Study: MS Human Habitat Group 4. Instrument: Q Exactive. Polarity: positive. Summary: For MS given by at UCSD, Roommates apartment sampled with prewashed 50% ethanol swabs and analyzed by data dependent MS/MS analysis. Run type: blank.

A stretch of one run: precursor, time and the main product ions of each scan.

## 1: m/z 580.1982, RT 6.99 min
- BIG PEAKS: 167.058 299.061
- MID-SIZE PEAKS: 85.077 91.058 239.098 300.062 344.982 415.045
- SMALL PEAKS: 149.046 359.035

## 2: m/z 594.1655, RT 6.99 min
- BIG PEAKS: 91.058 167.056 299.061 300.062
- MID-SIZE PEAKS: 149.047 239.098 344.978
- SMALL PEAKS: 301.064 355.076 359.035

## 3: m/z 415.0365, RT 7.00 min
- BIG PEAKS: 91.058 344.976 345.976 415.036
- MID-SIZE PEAKS: 346.975
- SMALL PEAKS: 112.088 344.936

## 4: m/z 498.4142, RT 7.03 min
- BIG PEAKS: 171.014
- MID-SIZE PEAKS: 155.019 172.017 239.112 475.399
- SMALL PEAKS: 153.005 223.121 391.305 476.404

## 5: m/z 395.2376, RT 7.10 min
- BIG PEAKS: 349.241 395.240
- MID-SIZE PEAKS: 173.013 174.992 189.008 303.234 331.184 349.195
- SMALL PEAKS: 177.007 350.241

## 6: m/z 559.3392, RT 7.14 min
- BIG PEAKS: 222.964 279.027
- MID-SIZE PEAKS: 112.087 280.030 335.089
- SMALL PEAKS: 95.049 128.923 204.954 223.967 281.023

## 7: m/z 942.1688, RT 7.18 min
- BIG PEAKS: 91.058 107.054 167.055 344.982 668.955 669.955
- MID-SIZE PEAKS: 149.047 181.073 684.965 804.075

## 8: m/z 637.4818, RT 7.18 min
- BIG PEAKS: 233.190 619.471 620.475
- MID-SIZE PEAKS: 177.127 191.106 234.193 295.169 349.216 433.273 563.409

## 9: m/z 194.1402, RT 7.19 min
- BIG PEAKS: 85.077 97.076 110.072 111.092 112.087 136.087 149.082 153.115 177.113 194.143

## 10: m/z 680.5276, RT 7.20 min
- BIG PEAKS: 233.190 619.471 620.476
- MID-SIZE PEAKS: 295.170 349.222 433.281 563.410 581.432 637.481 638.495

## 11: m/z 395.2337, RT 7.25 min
- BIG PEAKS: 173.013 174.992 177.008 189.008 303.234 331.178 349.194 349.241
- MID-SIZE PEAKS: 333.180 350.243

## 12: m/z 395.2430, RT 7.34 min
- BIG PEAKS: 349.241 395.241
- MID-SIZE PEAKS: 173.013 331.178 349.194
- SMALL PEAKS: 174.991 189.008 303.233 350.241 379.320
